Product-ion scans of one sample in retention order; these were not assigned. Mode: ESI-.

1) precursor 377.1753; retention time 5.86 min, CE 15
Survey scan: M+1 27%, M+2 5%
Ion m/z	norm. int.
108.021	9
125.023	10
151.005	14
161.043	8
164.011	7
199.038	6
201.021	12
257.104	6
285.036	7
301.069	100

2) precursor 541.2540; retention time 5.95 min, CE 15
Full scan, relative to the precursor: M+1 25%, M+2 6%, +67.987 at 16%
Ion m/z	norm. int.
85.029	1
113.024	1
276.203	1
335.220	3
336.217	1
389.233	1
423.231	1
423.241	1
523.240	1
541.255	100

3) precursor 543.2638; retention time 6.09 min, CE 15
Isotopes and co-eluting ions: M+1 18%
Ion m/z	norm. int.
75.011	3
85.029	4
432.134	3
479.216	3
482.238	3
506.237	3
507.758	3
512.254	5
524.250	4
543.265	100

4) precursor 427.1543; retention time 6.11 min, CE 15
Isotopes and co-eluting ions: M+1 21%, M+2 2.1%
Ion m/z	norm. int.
79.957	16
96.960	12
113.025	19
185.120	11
192.031	12
383.146	40
395.169	12
396.178	100
397.179	32
412.161	10

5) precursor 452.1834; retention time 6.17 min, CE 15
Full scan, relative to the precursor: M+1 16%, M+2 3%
Ion m/z	norm. int.
85.030	6
96.961	4
113.023	6
135.045	12
191.070	5
276.157	100
277.161	18
383.146	7
384.151	4
452.182	15

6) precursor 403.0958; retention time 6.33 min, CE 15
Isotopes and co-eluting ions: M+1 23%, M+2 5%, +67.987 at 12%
Ion m/z	norm. int.
167.141	60
211.040	100
213.152	44
219.033	51
227.070	59
231.163	45
241.063	45
245.877	45
289.090	44
335.022	60

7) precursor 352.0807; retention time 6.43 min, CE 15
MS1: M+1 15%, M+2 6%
Ion m/z	norm. int.
135.044	4
145.029	4
159.045	11
187.040	3
272.126	100
273.130	19
276.157	15
352.080	5

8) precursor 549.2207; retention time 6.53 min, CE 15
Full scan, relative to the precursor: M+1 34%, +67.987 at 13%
Ion m/z	norm. int.
113.023	27
129.020	17
167.108	20
174.952	16
350.101	16
374.193	34
481.233	100
482.240	59
483.248	32
484.256	36

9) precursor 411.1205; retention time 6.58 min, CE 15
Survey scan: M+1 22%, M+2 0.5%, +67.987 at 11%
Ion m/z	norm. int.
85.029	31
95.013	14
96.961	19
113.023	24
167.107	100
168.112	18
237.144	10
246.075	14
262.111	21
334.200	14

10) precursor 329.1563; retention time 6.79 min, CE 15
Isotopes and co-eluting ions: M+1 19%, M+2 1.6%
Ion m/z	norm. int.
181.030	20
189.059	12
195.065	21
199.040	22
212.080	18
260.096	12
283.184	14
284.191	14
288.987	11
329.154	100

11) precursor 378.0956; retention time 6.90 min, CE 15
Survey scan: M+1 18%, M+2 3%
Ion m/z	norm. int.
178.123	19
185.060	9
186.064	5
213.055	8
298.141	100
299.146	22
300.158	5
331.172	30
332.176	11
378.095	11

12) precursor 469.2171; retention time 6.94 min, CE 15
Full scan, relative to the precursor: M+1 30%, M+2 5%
Ion m/z	norm. int.
75.008	7
95.015	6
96.961	6
143.114	3
155.952	4
196.869	4
293.206	4
332.176	4
395.395	4
469.218	100

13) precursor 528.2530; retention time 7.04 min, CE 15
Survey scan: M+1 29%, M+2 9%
Ion m/z	norm. int.
404.310	4
448.299	100
449.302	35
450.304	5
528.253	76

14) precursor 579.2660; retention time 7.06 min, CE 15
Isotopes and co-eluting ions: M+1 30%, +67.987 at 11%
Ion m/z	norm. int.
166.094	8
281.115	18
307.153	9
371.163	8
371.825	9
404.238	16
511.278	100
512.284	18
533.261	17
579.273	11

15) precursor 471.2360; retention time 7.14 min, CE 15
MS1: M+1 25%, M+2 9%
Ion m/z	norm. int.
96.959	16
121.102	3
143.017	2
187.048	2
279.198	3
295.195	2
357.882	10
413.214	4
466.249	2
471.236	100

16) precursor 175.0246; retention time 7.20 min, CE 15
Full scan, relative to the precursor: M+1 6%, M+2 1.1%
Ion m/z	norm. int.
132.848	36
146.961	100

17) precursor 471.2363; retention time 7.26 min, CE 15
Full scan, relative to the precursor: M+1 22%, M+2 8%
Ion m/z	norm. int.
96.961	11
113.023	1
365.114	1
471.234	100

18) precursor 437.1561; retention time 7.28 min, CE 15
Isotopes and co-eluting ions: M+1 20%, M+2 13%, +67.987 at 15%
Ion m/z	norm. int.
154.932	32
193.038	25
195.139	30
241.128	30
246.071	29
258.161	29
263.161	65
369.170	100
369.176	46
395.238	33

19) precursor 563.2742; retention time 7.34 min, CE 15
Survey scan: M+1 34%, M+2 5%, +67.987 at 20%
Ion m/z	norm. int.
234.919	8
321.114	15
447.191	7
483.290	12
495.289	100
496.290	64
497.289	11
498.279	9
501.210	7
563.271	14

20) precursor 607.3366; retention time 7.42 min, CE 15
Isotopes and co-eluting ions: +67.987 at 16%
Ion m/z	norm. int.
165.949	67
213.073	84
299.111	57
310.872	96
387.166	55
455.272	100
484.555	84
535.692	57
593.700	55
607.343	88

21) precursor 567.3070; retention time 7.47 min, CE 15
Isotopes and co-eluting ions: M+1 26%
Ion m/z	norm. int.
86.001	3
113.024	3
163.079	3
179.107	3
208.900	3
391.273	3
391.285	11
392.286	8
459.386	3
567.308	100

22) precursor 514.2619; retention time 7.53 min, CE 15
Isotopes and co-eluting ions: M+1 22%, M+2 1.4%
Ion m/z	norm. int.
74.025	5
389.322	5
432.305	37
433.308	100
434.313	33
435.310	4
514.258	36
514.270	24

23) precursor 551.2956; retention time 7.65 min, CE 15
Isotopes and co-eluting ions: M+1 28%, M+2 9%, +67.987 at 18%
Ion m/z	norm. int.
112.984	50
113.023	77
161.043	94
162.068	60
179.054	100
248.958	100
348.415	54
356.215	56
507.291	58
551.294	85

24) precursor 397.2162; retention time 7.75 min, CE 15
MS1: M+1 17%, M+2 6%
Ion m/z	norm. int.
221.147	12
224.880	12
233.870	9
243.099	11
250.030	16
273.204	9
327.189	11
329.182	15
381.153	9
397.217	100

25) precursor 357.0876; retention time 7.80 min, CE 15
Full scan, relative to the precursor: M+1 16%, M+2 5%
Ion m/z	norm. int.
181.086	40
189.969	66
193.050	36
207.858	46
286.114	100
286.122	76
289.107	50
293.169	34
315.138	32
315.250	70

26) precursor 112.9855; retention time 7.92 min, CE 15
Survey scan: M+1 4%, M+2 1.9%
Ion m/z	norm. int.
54.608	100
92.757	75
99.928	62

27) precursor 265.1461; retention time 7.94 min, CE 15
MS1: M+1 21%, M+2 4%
Ion m/z	norm. int.
96.960	62
116.931	21
133.940	18
143.879	19
165.090	19
169.046	32
181.860	12
251.103	24
265.144	100

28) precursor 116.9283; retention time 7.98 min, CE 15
Ion m/z	norm. int.
99.926	100
100.157	21
116.929	80

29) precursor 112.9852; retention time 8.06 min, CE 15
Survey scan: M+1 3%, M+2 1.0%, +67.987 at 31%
Ion m/z	norm. int.
78.264	37
78.365	29
83.625	29
99.924	100
105.919	53

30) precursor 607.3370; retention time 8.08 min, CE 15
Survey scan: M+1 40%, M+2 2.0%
Ion m/z	norm. int.
151.040	31
206.898	100
238.829	34
252.880	64
268.838	34
280.921	48
325.873	45
427.744	29
448.745	38
560.109	41

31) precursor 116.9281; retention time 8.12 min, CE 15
Ion m/z	norm. int.
76.436	30
99.925	100
100.928	12
116.928	44

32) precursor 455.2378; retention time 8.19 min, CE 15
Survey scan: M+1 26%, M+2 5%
Ion m/z	norm. int.
96.959	12
196.868	5
246.979	4
253.962	4
331.782	4
335.667	4
377.332	4
395.310	5
428.688	6
455.239	100

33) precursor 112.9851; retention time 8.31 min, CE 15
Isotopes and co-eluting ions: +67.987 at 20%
Ion m/z	norm. int.
51.423	14
58.626	13
59.036	12
99.925	100

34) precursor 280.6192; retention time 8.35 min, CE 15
Ion m/z	norm. int.
100.934	54
124.005	46
144.903	77
161.907	43
183.015	80
236.843	43
251.043	51
268.073	100

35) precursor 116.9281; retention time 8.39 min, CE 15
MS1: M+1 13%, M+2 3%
Ion m/z	norm. int.
65.284	21
99.925	56
116.928	100

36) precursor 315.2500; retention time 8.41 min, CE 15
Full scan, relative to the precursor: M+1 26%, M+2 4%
Ion m/z	norm. int.
112.985	32
134.007	46
186.939	41
197.855	41
199.849	100
266.181	40
297.239	84
313.226	38
313.234	44
315.253	79

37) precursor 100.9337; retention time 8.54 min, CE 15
Ion m/z	norm. int.
99.926	100
100.933	39

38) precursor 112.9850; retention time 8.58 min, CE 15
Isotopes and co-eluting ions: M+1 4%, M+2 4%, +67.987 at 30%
Ion m/z	norm. int.
99.926	100
99.929	55
100.926	60

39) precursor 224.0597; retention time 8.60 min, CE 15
Ion m/z	norm. int.
79.020	100
98.964	58
99.926	65
165.129	92
175.833	58

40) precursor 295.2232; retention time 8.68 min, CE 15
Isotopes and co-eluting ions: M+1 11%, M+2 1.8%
Ion m/z	norm. int.
111.954	22
159.890	31
182.033	23
183.013	20
197.025	25
212.043	26
231.172	32
232.830	100
233.828	33
234.827	17

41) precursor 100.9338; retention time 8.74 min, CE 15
Ion m/z	norm. int.
55.733	100

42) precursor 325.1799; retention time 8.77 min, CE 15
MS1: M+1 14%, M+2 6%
Ion m/z	norm. int.
115.105	6
152.941	8
170.876	5
183.009	40
183.015	17
184.014	13
184.020	6
185.010	8
310.786	5
325.181	100

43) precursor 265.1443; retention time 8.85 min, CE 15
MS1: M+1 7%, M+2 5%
Ion m/z	norm. int.
96.959	65
98.958	8
100.935	24
157.859	7
199.850	14
230.822	15
251.046	10
265.147	100

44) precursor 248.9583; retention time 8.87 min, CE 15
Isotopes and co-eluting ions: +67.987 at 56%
Ion m/z	norm. int.
52.694	34
100.935	46
182.994	100
191.180	37
240.514	39

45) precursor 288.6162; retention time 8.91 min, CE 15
Ion m/z	norm. int.
70.029	100
125.941	69
157.869	66
247.070	55
251.088	76
260.042	90

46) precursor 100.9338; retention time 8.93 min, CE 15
Ion m/z	norm. int.
52.037	85
83.931	100
91.935	64
100.934	45

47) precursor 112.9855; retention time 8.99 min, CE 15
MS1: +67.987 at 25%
Ion m/z	norm. int.
96.003	42
96.054	23
99.925	100

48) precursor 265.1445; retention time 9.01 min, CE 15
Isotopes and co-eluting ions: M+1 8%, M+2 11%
Ion m/z	norm. int.
71.050	49
96.959	100
164.034	71
199.849	30
212.093	58
265.147	73

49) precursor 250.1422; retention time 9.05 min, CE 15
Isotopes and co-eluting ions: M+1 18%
Ion m/z	norm. int.
53.033	24
163.870	22
169.985	24
171.065	32
223.125	29
235.116	22
250.143	100

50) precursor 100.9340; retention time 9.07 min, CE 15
Ion m/z	norm. int.
72.339	100

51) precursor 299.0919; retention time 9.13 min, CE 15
Ion m/z	norm. int.
96.941	31
116.928	100
148.896	26
155.144	54
185.013	28
187.053	40
198.033	36
254.852	38
256.802	82
281.247	61

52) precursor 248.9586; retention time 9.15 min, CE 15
Ion m/z	norm. int.
160.015	21
189.128	33
190.131	14
205.160	100
206.162	25

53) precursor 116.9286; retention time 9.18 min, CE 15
Ion m/z	norm. int.
54.934	17
83.931	23
99.926	100
100.923	15
100.927	35
116.929	22

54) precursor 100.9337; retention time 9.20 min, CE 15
Ion m/z	norm. int.
99.925	100

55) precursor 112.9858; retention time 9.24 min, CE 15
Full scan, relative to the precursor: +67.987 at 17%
Ion m/z	norm. int.
79.762	61
99.305	64
99.926	100

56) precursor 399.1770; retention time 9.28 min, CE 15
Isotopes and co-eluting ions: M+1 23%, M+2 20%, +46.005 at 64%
Ion m/z	norm. int.
129.017	58
131.898	94
134.077	100
136.896	96
138.909	43
150.899	53
177.902	42
255.229	70
275.961	100
335.249	66

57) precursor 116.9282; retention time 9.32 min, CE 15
Ion m/z	norm. int.
64.271	23
85.284	28
99.926	36
116.928	100

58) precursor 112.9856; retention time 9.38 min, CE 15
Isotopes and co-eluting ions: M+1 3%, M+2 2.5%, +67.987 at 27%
Ion m/z	norm. int.
50.880	58
52.930	83
59.666	96
67.139	67
97.933	100

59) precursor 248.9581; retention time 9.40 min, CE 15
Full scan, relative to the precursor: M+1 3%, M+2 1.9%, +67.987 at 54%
Ion m/z	norm. int.
80.331	52
99.925	55
130.941	100
230.843	83

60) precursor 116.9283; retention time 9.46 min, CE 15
Ion m/z	norm. int.
99.926	100
100.037	12
101.924	10
116.932	12

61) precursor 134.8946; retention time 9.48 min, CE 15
Ion m/z	norm. int.
134.892	100

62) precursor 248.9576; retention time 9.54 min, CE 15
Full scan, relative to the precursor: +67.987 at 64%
Ion m/z	norm. int.
109.048	23
159.894	31
232.829	38
236.842	100

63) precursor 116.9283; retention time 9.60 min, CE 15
Ion m/z	norm. int.
97.924	9
99.925	100
100.926	13
101.924	7
101.932	8
116.927	25

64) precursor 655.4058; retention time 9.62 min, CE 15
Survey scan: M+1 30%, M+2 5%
Ion m/z	norm. int.
112.985	100
114.935	46
187.942	43
232.842	45
266.787	40
299.253	76
334.761	46
351.240	51
430.660	48
529.694	70

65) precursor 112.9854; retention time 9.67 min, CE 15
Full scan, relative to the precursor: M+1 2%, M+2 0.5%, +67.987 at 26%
Ion m/z	norm. int.
99.925	100

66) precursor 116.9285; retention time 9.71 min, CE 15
Ion m/z	norm. int.
99.925	92
100.925	11
101.139	9
114.886	9
116.929	100

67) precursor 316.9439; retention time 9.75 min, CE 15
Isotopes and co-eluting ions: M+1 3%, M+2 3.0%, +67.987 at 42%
Ion m/z	norm. int.
91.018	34
116.929	100
139.905	19
170.144	29
200.140	19
227.885	30
230.995	32
289.722	25
299.777	41
299.801	34

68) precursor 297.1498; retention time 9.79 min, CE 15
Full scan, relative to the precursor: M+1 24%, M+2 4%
Ion m/z	norm. int.
119.050	13
170.007	4
183.011	100
184.015	22
185.006	4
253.090	3
297.149	85

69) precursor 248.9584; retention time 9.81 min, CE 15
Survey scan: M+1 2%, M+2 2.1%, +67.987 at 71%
Ion m/z	norm. int.
116.930	59
121.030	59
123.045	52
136.980	89
149.046	100
232.829	59

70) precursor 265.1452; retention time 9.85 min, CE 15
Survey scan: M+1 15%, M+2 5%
Ion m/z	norm. int.
96.960	85
116.931	4
135.032	3
156.992	4
166.957	3
200.844	8
207.948	4
228.989	4
246.931	3
265.145	100

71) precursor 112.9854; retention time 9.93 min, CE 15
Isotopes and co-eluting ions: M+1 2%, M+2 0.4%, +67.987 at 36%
Ion m/z	norm. int.
99.927	100
100.097	13
100.929	11

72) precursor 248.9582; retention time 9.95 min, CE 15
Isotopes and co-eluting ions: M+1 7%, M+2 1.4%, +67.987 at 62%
Ion m/z	norm. int.
168.039	100
180.004	33
224.091	36
235.121	40

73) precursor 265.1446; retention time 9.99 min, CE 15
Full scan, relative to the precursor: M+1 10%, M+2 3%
Ion m/z	norm. int.
79.956	6
96.960	56
115.921	8
138.020	7
153.008	11
166.955	8
196.958	8
205.934	12
262.977	8
265.144	100

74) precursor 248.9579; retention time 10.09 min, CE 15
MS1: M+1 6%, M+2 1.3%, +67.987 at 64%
Ion m/z	norm. int.
142.951	36
188.041	100
192.970	34
220.097	36
223.063	100

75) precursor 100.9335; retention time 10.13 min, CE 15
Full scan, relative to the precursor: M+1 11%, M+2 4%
Ion m/z	norm. int.
83.929	48
100.935	100

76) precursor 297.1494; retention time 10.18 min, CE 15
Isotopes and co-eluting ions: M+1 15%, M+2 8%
Ion m/z	norm. int.
120.053	9
170.000	10
183.011	100
184.010	5
184.015	13
185.007	7
185.017	8
198.035	5
225.056	6
297.150	92

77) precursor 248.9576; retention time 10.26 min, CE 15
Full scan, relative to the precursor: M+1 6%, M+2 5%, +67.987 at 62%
Ion m/z	norm. int.
203.952	100

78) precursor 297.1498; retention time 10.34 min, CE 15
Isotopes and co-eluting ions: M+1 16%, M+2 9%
Ion m/z	norm. int.
77.040	6
119.051	15
183.011	100
184.016	15
184.862	7
199.024	6
211.937	6
241.009	6
243.135	6
297.149	62

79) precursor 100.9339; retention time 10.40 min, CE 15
Ion m/z	norm. int.
85.930	76
100.933	100

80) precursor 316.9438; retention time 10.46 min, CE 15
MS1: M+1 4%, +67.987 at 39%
Ion m/z	norm. int.
112.985	26
116.927	100
145.928	54
154.899	46
185.856	52
199.980	62
238.986	43
259.201	52

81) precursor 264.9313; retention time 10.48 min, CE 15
Ion m/z	norm. int.
96.963	100
101.931	30
115.901	57
116.942	37
120.951	28
147.935	58
165.985	42
198.857	25
236.961	27
237.168	48

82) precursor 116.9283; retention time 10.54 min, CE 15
Ion m/z	norm. int.
52.978	67
100.927	82
101.925	50
116.928	100

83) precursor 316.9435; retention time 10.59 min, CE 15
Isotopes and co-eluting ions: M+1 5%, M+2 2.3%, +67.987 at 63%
Ion m/z	norm. int.
74.026	100
92.903	53
99.034	31
99.925	100
116.928	71
136.894	35
184.030	61
247.078	47
278.105	29

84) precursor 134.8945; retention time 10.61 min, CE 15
Ion m/z	norm. int.
100.927	71
101.925	65
117.788	100

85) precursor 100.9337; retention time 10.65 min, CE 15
Ion m/z	norm. int.
99.927	100

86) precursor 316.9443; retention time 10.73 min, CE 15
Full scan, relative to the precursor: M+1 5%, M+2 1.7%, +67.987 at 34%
Ion m/z	norm. int.
97.934	69
112.993	74
116.926	67
116.931	50
135.949	72
141.963	38
167.030	100
276.984	54

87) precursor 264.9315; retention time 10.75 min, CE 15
Ion m/z	norm. int.
96.959	100
96.962	55
101.924	43
116.926	59
116.954	68
165.979	47
194.117	43
199.850	41
224.995	43
237.944	41

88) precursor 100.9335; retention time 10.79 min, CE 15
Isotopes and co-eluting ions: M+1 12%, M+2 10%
Ion m/z	norm. int.
79.925	100
83.930	89

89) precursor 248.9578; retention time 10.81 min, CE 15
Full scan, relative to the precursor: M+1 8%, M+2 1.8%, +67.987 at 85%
Ion m/z	norm. int.
99.925	53
123.008	100
148.002	38
148.899	47

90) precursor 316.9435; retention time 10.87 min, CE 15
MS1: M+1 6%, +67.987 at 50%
Ion m/z	norm. int.
112.984	100
114.074	44
116.929	52
124.050	30
134.897	30
143.812	32
145.042	28
290.011	36

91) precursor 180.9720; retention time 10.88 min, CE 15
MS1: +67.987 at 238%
Ion m/z	norm. int.
116.927	100
119.051	54

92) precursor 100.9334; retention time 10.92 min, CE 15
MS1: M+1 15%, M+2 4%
Ion m/z	norm. int.
87.872	100

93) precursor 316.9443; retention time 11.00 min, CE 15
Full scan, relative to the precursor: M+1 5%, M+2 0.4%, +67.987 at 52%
Ion m/z	norm. int.
161.908	40
181.043	28
193.979	85
210.914	43
221.975	26
276.072	40
279.983	64
286.003	100

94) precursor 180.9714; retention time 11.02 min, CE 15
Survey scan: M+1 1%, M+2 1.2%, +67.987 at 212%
Ion m/z	norm. int.
57.969	94
109.015	68
119.049	100

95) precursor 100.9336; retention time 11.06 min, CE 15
Ion m/z	norm. int.
63.703	100
100.935	68

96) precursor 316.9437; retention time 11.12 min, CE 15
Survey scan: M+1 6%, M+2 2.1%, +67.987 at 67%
Ion m/z	norm. int.
116.932	16
131.053	18
175.189	100
202.040	31
216.835	15
256.981	18

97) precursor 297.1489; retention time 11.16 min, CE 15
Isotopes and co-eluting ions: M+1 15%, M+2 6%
Ion m/z	norm. int.
100.934	6
119.051	14
155.989	6
183.011	100
184.011	8
184.021	17
225.057	6
233.194	8
234.191	8
297.150	71

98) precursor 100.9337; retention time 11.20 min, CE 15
Ion m/z	norm. int.
99.927	100
100.935	56

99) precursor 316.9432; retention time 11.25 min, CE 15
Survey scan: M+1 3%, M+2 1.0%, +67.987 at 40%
Ion m/z	norm. int.
135.967	100
139.173	94
190.990	47
250.067	44
288.070	50

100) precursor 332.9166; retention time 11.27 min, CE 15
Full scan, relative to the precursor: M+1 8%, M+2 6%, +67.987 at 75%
Ion m/z	norm. int.
112.983	100
130.975	98
152.107	62
196.915	55
201.966	92
265.142	40

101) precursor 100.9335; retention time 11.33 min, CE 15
Ion m/z	norm. int.
99.927	100

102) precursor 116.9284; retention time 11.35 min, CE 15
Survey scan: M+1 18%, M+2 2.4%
Ion m/z	norm. int.
98.495	100

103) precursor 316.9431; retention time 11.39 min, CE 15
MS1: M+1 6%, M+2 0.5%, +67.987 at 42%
Ion m/z	norm. int.
112.985	30
132.030	28
160.075	46
221.026	37
246.965	100
256.076	33
277.082	57

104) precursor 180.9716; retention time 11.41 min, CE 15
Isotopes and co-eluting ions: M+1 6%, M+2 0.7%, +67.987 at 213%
Ion m/z	norm. int.
120.811	100

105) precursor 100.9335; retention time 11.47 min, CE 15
Ion m/z	norm. int.
93.878	100
100.932	48

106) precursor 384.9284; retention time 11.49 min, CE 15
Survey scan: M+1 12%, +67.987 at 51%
Ion m/z	norm. int.
89.025	43
92.903	25
112.986	100
138.895	26
232.932	43

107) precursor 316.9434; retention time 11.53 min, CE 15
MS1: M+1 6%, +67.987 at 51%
Ion m/z	norm. int.
112.985	100
114.934	37
183.103	39
229.014	49
248.040	29
278.006	35

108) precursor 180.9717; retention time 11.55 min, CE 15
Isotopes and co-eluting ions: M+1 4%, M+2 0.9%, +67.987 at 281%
Ion m/z	norm. int.
136.048	100

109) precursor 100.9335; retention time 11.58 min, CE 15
Ion m/z	norm. int.
99.927	100

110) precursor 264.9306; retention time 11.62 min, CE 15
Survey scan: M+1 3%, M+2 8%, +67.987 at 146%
Ion m/z	norm. int.
96.960	100
116.928	15
136.005	24
151.955	21
156.063	12
165.982	25
166.979	14
167.976	15

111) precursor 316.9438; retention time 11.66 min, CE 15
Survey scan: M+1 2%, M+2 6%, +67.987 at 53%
Ion m/z	norm. int.
134.893	76
168.038	65
199.037	100
208.963	68
212.003	53
215.032	68
302.809	44

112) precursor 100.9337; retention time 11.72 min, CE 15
Ion m/z	norm. int.
55.072	70
83.931	100
100.933	90

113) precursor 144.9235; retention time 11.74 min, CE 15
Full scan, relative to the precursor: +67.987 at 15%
Ion m/z	norm. int.
100.934	100

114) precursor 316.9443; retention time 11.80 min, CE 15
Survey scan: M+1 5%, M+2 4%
Ion m/z	norm. int.
99.927	21
112.984	52
112.988	100
129.936	25
188.930	23

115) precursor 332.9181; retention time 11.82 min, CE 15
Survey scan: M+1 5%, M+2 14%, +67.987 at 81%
Ion m/z	norm. int.
112.983	42
159.048	61
182.974	79
205.087	45
228.073	76
248.874	100
253.024	55
266.117	89
302.084	42

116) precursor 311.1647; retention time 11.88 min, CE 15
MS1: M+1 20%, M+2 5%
Ion m/z	norm. int.
100.933	9
119.050	29
180.143	11
183.010	70
183.014	41
184.019	7
197.028	27
199.849	7
265.072	7
311.167	100

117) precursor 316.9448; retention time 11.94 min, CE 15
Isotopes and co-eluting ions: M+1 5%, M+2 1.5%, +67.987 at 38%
Ion m/z	norm. int.
59.034	100
71.050	92
149.056	32
167.031	68
266.285	82
302.094	80

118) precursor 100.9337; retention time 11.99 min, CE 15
Ion m/z	norm. int.
63.844	59
83.931	100
85.929	46

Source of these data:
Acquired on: Waters SYNAPT G2-S
